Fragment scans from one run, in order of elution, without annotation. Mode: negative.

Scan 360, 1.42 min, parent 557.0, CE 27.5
- LARGE (above 50% of base peak): 278.1
- SMALL (below 15%): 188.0 230.3 313.2

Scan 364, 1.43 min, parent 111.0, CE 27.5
- LARGE (above 50% of base peak): 110.9

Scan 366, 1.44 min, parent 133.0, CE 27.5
- LARGE (above 50% of base peak): 133.0

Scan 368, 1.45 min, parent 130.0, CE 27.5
- LARGE (above 50% of base peak): 129.9

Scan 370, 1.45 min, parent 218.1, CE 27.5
- LARGE (above 50% of base peak): 88.0
- SMALL (below 15%): 146.0

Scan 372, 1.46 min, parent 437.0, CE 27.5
- LARGE (above 50% of base peak): 218.1

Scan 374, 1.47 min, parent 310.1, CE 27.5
- LARGE (above 50% of base peak): 220.1 262.0
- SMALL (below 15%): 147.9 160.9 219.5 232.1 250.0 289.6 292.0

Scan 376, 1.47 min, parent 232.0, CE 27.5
- LARGE (above 50% of base peak): 152.0
- SMALL (below 15%): 80.0 80.9 151.0 153.1

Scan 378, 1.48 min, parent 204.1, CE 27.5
- LARGE (above 50% of base peak): 159.9
- SMALL (below 15%): 161.0

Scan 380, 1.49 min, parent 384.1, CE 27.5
- LARGE (above 50% of base peak): 135.0 248.1
- MEDIUM (15-50%): 176.0 187.9 254.0
- SMALL (below 15%): 129.1 136.1 249.1 283.0 339.1

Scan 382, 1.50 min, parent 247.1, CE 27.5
- LARGE (above 50% of base peak): 118.0 127.9

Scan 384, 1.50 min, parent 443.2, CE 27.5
- LARGE (above 50% of base peak): 326.2 399.2 401.2
- MEDIUM (15-50%): 327.2 357.2 381.1 400.4 402.1 425.1
- SMALL (below 15%): 282.2 314.2 339.1 340.2 355.1 358.2 382.2 383.1 426.2

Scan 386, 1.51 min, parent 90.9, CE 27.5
- LARGE (above 50% of base peak): 90.9
- SMALL (below 15%): 59.0 71.0 88.9

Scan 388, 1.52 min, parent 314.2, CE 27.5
- LARGE (above 50% of base peak): 152.0

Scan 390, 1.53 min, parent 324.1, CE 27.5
- LARGE (above 50% of base peak): 161.9
- SMALL (below 15%): 163.0

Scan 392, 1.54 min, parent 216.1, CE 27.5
- LARGE (above 50% of base peak): 136.0
- SMALL (below 15%): 80.0 81.0 137.1 216.0

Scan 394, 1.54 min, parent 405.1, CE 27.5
- LARGE (above 50% of base peak): 289.9 362.1
- MEDIUM (15-50%): 182.0 242.1 272.1 360.2 386.2 387.0
- SMALL (below 15%): 139.9 152.1 178.8 182.9 212.2 242.9 275.1 333.2 361.4 372.2

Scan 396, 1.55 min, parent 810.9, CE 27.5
- LARGE (above 50% of base peak): 405.2

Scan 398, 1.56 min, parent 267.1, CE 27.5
- LARGE (above 50% of base peak): 135.0

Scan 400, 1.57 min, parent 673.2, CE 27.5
- LARGE (above 50% of base peak): 267.1 405.1

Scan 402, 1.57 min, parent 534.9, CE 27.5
- LARGE (above 50% of base peak): 267.2

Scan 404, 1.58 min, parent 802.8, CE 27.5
- LARGE (above 50% of base peak): 267.1 535.0
- SMALL (below 15%): 534.4

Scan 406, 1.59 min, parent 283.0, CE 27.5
- LARGE (above 50% of base peak): 151.0

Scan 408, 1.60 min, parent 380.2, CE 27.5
- LARGE (above 50% of base peak): 308.1
- MEDIUM (15-50%): 362.1
- SMALL (below 15%): 146.1 263.1 290.0 309.2

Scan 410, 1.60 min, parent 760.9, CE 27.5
- LARGE (above 50% of base peak): 380.1
- SMALL (below 15%): 378.1

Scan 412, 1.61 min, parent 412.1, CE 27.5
- LARGE (above 50% of base peak): 283.1
- MEDIUM (15-50%): 135.0
- SMALL (below 15%): 127.9

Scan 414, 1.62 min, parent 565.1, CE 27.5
- LARGE (above 50% of base peak): 282.1

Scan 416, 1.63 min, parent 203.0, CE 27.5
- LARGE (above 50% of base peak): 172.9
- MEDIUM (15-50%): 123.0
- SMALL (below 15%): 96.9 121.0 124.0 173.9 203.0

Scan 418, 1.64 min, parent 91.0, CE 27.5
- LARGE (above 50% of base peak): 90.9
- SMALL (below 15%): 59.0 70.9 88.9

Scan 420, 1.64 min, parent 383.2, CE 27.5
- LARGE (above 50% of base peak): 221.1
- SMALL (below 15%): 222.0

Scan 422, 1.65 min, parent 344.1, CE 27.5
- LARGE (above 50% of base peak): 300.0
- MEDIUM (15-50%): 190.0 282.1 302.1
- SMALL (below 15%): 233.9 258.0 285.1 326.1

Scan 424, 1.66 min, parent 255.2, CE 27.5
- LARGE (above 50% of base peak): 183.1 207.0
- MEDIUM (15-50%): 137.1 165.0 194.0 212.2 237.1 238.1
- SMALL (below 15%): 119.0 122.9 141.0 178.9 181.0 209.1 210.1 211.2 236.1 255.2

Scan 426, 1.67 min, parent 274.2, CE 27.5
- LARGE (above 50% of base peak): 230.1
- SMALL (below 15%): 173.0

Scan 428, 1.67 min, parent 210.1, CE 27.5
- LARGE (above 50% of base peak): 192.1

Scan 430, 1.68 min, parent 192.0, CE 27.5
- LARGE (above 50% of base peak): 150.0 192.0
- MEDIUM (15-50%): 174.0
- SMALL (below 15%): 121.0 133.0 149.2 151.0 165.1

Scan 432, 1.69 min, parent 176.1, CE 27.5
- LARGE (above 50% of base peak): 176.0
- SMALL (below 15%): 115.1 131.9 146.9 148.0 148.9 157.1

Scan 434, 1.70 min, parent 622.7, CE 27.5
- LARGE (above 50% of base peak): 460.2 604.1
- MEDIUM (15-50%): 349.7 351.3 388.4 429.3 442.1 461.4 524.4 531.3 557.2 578.2 580.3 603.2 604.9
- SMALL (below 15%): 475.3 562.2 576.9

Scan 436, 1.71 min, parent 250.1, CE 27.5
- LARGE (above 50% of base peak): 78.9 180.0
- MEDIUM (15-50%): 177.1 232.1
- SMALL (below 15%): 126.0 169.2 170.1 178.0 181.1 205.0 206.1 231.0 233.2

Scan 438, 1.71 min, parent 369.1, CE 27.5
- LARGE (above 50% of base peak): 199.0 202.0 243.0 352.1
- MEDIUM (15-50%): 181.0 249.0 261.0 271.0 279.0
- SMALL (below 15%): 169.2 211.1 217.1 231.1 241.2 289.0 296.2 307.0 309.2

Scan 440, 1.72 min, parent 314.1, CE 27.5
- LARGE (above 50% of base peak): 270.1

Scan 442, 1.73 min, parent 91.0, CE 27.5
- LARGE (above 50% of base peak): 90.9
- SMALL (below 15%): 59.0 71.0 89.0

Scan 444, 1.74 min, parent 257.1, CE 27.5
- LARGE (above 50% of base peak): 125.0 240.1
- MEDIUM (15-50%): 167.0 196.0 214.0 238.0
- SMALL (below 15%): 99.9 124.0 137.0 139.0 194.2 201.1 212.2 213.4 239.0

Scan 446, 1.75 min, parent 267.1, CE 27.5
- LARGE (above 50% of base peak): 151.0
- SMALL (below 15%): 151.9 177.0 221.9 223.0 240.2 250.1

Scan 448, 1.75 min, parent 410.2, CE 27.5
- LARGE (above 50% of base peak): 290.0 393.1
- MEDIUM (15-50%): 392.2
- SMALL (below 15%): 229.2 273.2 349.2

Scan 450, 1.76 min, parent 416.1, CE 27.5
- LARGE (above 50% of base peak): 124.9
- MEDIUM (15-50%): 230.0 290.0 373.1 374.1
- SMALL (below 15%): 126.0 142.1 157.9 176.0 206.1 218.0 223.0 291.1 372.1 375.2 399.2

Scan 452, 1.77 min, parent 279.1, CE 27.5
- LARGE (above 50% of base peak): 159.9
- SMALL (below 15%): 144.0 235.0 261.1

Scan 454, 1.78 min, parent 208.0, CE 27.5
- LARGE (above 50% of base peak): 108.9
- MEDIUM (15-50%): 166.0 208.1
- SMALL (below 15%): 110.0

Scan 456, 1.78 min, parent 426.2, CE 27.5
- LARGE (above 50% of base peak): 135.0 290.0
- MEDIUM (15-50%): 158.0 230.1
- SMALL (below 15%): 136.1 175.9 208.0 217.9 291.2 347.3 384.2 385.2 408.1

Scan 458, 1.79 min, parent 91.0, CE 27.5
- LARGE (above 50% of base peak): 91.0
- SMALL (below 15%): 59.0 70.9 88.9

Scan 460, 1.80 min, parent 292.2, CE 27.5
- LARGE (above 50% of base peak): 202.0
- MEDIUM (15-50%): 244.0
- SMALL (below 15%): 101.1 130.1 161.0 172.2 231.9 274.0

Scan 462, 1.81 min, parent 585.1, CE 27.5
- LARGE (above 50% of base peak): 292.1
- MEDIUM (15-50%): 202.1
- SMALL (below 15%): 244.2

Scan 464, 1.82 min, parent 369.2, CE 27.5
- LARGE (above 50% of base peak): 352.0
- MEDIUM (15-50%): 199.1 202.2 243.0 261.0
- SMALL (below 15%): 169.0 181.2 211.0 249.0 271.2 279.0 296.1 309.1 341.1

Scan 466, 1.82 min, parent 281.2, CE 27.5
- LARGE (above 50% of base peak): 134.9
- SMALL (below 15%): 135.9 191.0 201.0 249.1 263.0

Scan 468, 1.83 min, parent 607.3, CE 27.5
- LARGE (above 50% of base peak): 517.2
- MEDIUM (15-50%): 314.1 427.2 445.2
- SMALL (below 15%): 202.0 224.0 270.1 284.0 292.1 313.5 355.3 518.1

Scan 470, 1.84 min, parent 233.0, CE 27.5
- LARGE (above 50% of base peak): 153.0
- SMALL (below 15%): 80.9 96.9 153.9

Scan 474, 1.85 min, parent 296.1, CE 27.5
- LARGE (above 50% of base peak): 149.9
- SMALL (below 15%): 132.9 150.9 164.1 191.0 206.0 264.1 278.1

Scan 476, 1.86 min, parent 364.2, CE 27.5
- LARGE (above 50% of base peak): 277.1
- SMALL (below 15%): 278.1

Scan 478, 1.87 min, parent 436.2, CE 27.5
- LARGE (above 50% of base peak): 346.1
- SMALL (below 15%): 274.2 302.2 316.2 347.2 376.2 377.3 392.2 400.1 418.1

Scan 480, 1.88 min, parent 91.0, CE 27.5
- LARGE (above 50% of base peak): 90.9
- SMALL (below 15%): 59.0 71.0 89.0

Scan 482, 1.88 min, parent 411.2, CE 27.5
- LARGE (above 50% of base peak): 128.0 134.0
- SMALL (below 15%): 282.0

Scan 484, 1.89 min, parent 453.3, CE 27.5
- LARGE (above 50% of base peak): 231.1
- SMALL (below 15%): 187.2 213.1 221.1 232.1 337.2 343.2 434.0 435.1

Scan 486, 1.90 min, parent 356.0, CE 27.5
- LARGE (above 50% of base peak): 194.0
- SMALL (below 15%): 312.1

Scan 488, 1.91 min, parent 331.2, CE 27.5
- LARGE (above 50% of base peak): 251.1
- MEDIUM (15-50%): 249.1
- SMALL (below 15%): 128.0 250.0 252.2 287.1 314.0

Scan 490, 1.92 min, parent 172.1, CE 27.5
- LARGE (above 50% of base peak): 154.0
- MEDIUM (15-50%): 172.1

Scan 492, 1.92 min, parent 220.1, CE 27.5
- LARGE (above 50% of base peak): 172.0
- MEDIUM (15-50%): 128.0 174.9 176.0
- SMALL (below 15%): 129.0 148.1 173.0

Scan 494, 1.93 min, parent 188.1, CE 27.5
- LARGE (above 50% of base peak): 144.0
- MEDIUM (15-50%): 116.0
- SMALL (below 15%): 99.9 126.0 143.2 170.1 188.0

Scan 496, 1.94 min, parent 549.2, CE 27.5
- LARGE (above 50% of base peak): 352.0 358.1 387.0
- MEDIUM (15-50%): 190.1 196.0 310.2 354.2
- SMALL (below 15%): 191.9 238.0 309.2 343.2 353.2 359.1 387.9 490.2

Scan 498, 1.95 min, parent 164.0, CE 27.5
- LARGE (above 50% of base peak): 147.1
- MEDIUM (15-50%): 163.9

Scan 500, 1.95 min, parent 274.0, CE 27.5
- LARGE (above 50% of base peak): 194.0
- SMALL (below 15%): 192.0 195.0

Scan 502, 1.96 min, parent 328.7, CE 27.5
- LARGE (above 50% of base peak): 164.1
- SMALL (below 15%): 284.2

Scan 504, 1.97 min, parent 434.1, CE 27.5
- LARGE (above 50% of base peak): 240.9 354.1
- MEDIUM (15-50%): 192.0
- SMALL (below 15%): 193.0 241.9 355.2

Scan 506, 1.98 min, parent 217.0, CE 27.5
- LARGE (above 50% of base peak): 136.9
- SMALL (below 15%): 79.9 80.9 138.0 217.1

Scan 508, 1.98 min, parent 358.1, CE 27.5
- LARGE (above 50% of base peak): 167.0
- SMALL (below 15%): 168.0 194.1 195.1 313.0 315.1

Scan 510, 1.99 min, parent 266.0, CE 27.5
- LARGE (above 50% of base peak): 134.0

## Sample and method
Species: Rattus norvegicus
MS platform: Thermo Q Exactive Orbitrap
Preparation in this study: Brain hemisphere flash frozen in liquid nitrogen; reversed phase ACE Excel 2 C18-PFP column (100 x 2.1 mm, 2 um); Thermo Q Exactive Orbitrap, positive and negative modes.
This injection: material: brain tissue; method: negative mode, reversed phase C18-PFP; chromatography: Reversed phase; ACE Excel 2 C18-PFP (100 x 2.1mm, 2um)
Data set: Cocaine administration and withdrawal
